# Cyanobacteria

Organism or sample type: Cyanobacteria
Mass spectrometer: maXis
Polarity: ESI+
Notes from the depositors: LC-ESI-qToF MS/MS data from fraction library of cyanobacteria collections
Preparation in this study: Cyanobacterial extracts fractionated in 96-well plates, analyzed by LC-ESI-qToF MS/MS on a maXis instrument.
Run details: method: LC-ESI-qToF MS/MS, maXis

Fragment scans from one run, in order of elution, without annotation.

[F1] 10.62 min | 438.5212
-----
435.417 <100>
105.094 <94>
395.406 <87>
372.256 <83>
380.819 <83>
233.063 <81>
163.151 <72>
199.103 <72>
404.194 <72>
254.944 <69>
-----

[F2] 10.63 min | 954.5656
-----
651.429 <100>
653.435 <31>
652.436 <30>
942.692 <24>
503.368 <22>
188.098 <18>
499.033 <17>
198.060 <17>
607.449 <17>
925.665 <17>
-----

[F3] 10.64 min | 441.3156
-----
371.254 <100>
372.271 <76>
241.138 <75>
227.010 <74>
400.388 <72>
306.997 <69>
210.170 <68>
306.962 <67>
341.223 <65>
365.426 <63>
-----

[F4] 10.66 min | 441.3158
-----
438.501 <100>
439.504 <67>
306.890 <7>
226.953 <6>
439.247 <6>
371.164 <5>
438.225 <5>
439.278 <4>
376.880 <3>
262.873 <3>
-----

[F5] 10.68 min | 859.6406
-----
441.294 <100>
442.297 <56>
438.498 <44>
226.950 <32>
439.502 <23>
362.926 <18>
184.885 <15>
469.212 <15>
807.484 <14>
320.861 <13>
-----

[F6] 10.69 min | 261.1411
-----
259.102 <100>
178.984 <65>
191.019 <63>
259.145 <63>
259.284 <62>
148.954 <56>
161.969 <56>
191.195 <55>
241.091 <53>
247.127 <51>
-----

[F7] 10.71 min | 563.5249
-----
362.925 <100>
226.952 <52>
430.914 <49>
158.962 <31>
561.394 <20>
-----

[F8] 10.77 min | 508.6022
-----
227.010 <100>
506.692 <81>
506.554 <67>
441.407 <63>
306.971 <59>
505.459 <42>
505.993 <41>
508.604 <40>
277.170 <40>
111.066 <38>
-----

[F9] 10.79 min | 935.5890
-----
932.540 <100>
933.550 <49>
903.494 <43>
916.523 <37>
535.267 <32>
579.260 <30>
917.525 <29>
864.490 <28>
914.523 <27>
681.397 <27>
-----

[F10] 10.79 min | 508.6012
-----
506.422 <100>
505.409 <90>
505.331 <75>
243.118 <48>
226.948 <47>
355.803 <46>
281.142 <45>
491.459 <45>
298.343 <43>
463.275 <41>
-----

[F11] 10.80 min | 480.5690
-----
441.300 <100>
442.292 <62>
228.271 <50>
245.067 <46>
404.886 <44>
417.782 <43>
477.398 <43>
438.954 <42>
448.774 <40>
458.017 <40>
-----

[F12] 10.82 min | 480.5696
-----
441.299 <100>
442.293 <50>
344.814 <43>
270.315 <39>
280.891 <38>
271.321 <36>
415.324 <36>
175.032 <34>
322.174 <33>
342.703 <31>
-----

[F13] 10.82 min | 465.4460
-----
226.952 <100>
463.281 <85>
275.163 <78>
158.960 <64>
294.181 <40>
385.184 <39>
463.202 <34>
252.871 <33>
325.160 <32>
227.954 <31>
-----

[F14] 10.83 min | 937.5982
-----
935.547 <100>
934.539 <89>
933.546 <60>
916.530 <55>
579.260 <33>
915.533 <31>
897.523 <25>
866.489 <24>
898.513 <23>
683.407 <17>
-----

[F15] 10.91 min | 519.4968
-----
517.460 <100>
441.302 <95>
517.370 <77>
455.310 <44>
-----

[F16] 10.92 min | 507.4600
-----
437.238 <100>
321.217 <94>
188.101 <88>
-----

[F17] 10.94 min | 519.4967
-----
517.370 <100>
410.130 <52>
408.132 <50>
455.301 <47>
226.949 <45>
252.874 <45>
424.977 <45>
477.298 <45>
316.048 <44>
363.165 <40>
-----

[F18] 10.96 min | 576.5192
-----
507.439 <100>
508.444 <23>
509.450 <14>
574.393 <8>
573.381 <8>
573.432 <7>
277.009 <7>
371.183 <6>
533.510 <6>
535.461 <6>
-----

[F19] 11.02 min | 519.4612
-----
517.459 <100>
516.362 <13>
455.311 <12>
517.365 <10>
485.274 <8>
385.192 <7>
201.864 <7>
429.036 <7>
386.857 <6>
503.287 <6>
-----

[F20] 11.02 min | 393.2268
-----
90.975 <100>
226.949 <61>
109.101 <58>
271.141 <58>
130.153 <57>
190.978 <57>
315.168 <57>
158.961 <56>
188.980 <52>
259.179 <50>
-----

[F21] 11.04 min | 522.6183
-----
519.435 <100>
520.453 <85>
270.314 <51>
388.851 <48>
320.867 <38>
457.310 <34>
488.340 <34>
173.126 <33>
271.318 <33>
478.765 <32>
-----

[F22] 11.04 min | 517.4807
-----
226.950 <100>
515.341 <74>
515.381 <72>
401.214 <62>
241.906 <60>
287.127 <55>
407.401 <53>
487.932 <52>
243.956 <49>
469.284 <49>
-----

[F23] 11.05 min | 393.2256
-----
226.950 <100>
124.115 <86>
354.820 <86>
154.050 <80>
391.204 <78>
209.102 <68>
248.940 <66>
346.787 <46>
-----

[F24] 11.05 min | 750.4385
-----
709.382 <100>
711.378 <34>
710.388 <32>
712.385 <20>
747.852 <16>
226.951 <14>
746.854 <12>
693.357 <10>
713.388 <7>
157.101 <6>
-----

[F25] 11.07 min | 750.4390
-----
709.381 <100>
711.385 <78>
710.383 <42>
712.380 <35>
747.845 <15>
746.854 <12>
226.949 <8>
713.396 <7>
695.331 <7>
693.337 <6>
-----

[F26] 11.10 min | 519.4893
-----
517.457 <100>
517.366 <97>
449.276 <60>
109.108 <54>
232.126 <43>
481.761 <43>
330.852 <41>
437.359 <41>
516.356 <40>
461.735 <40>
-----

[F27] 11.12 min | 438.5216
-----
371.161 <100>
186.235 <51>
372.166 <45>
360.325 <39>
399.250 <35>
406.228 <35>
96.918 <33>
321.195 <33>
113.136 <32>
377.778 <32>
-----

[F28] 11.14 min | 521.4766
-----
519.607 <100>
320.948 <30>
518.479 <26>
388.952 <23>
-----

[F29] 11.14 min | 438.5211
-----
372.253 <100>
227.015 <77>
395.416 <71>
89.957 <67>
65.060 <65>
219.090 <65>
340.333 <62>
252.217 <59>
423.445 <59>
233.041 <57>
-----

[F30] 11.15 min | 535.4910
-----
533.585 <100>
492.677 <13>
450.249 <11>
533.519 <10>
452.240 <9>
532.505 <8>
130.023 <8>
505.597 <8>
453.894 <8>
454.247 <7>
-----
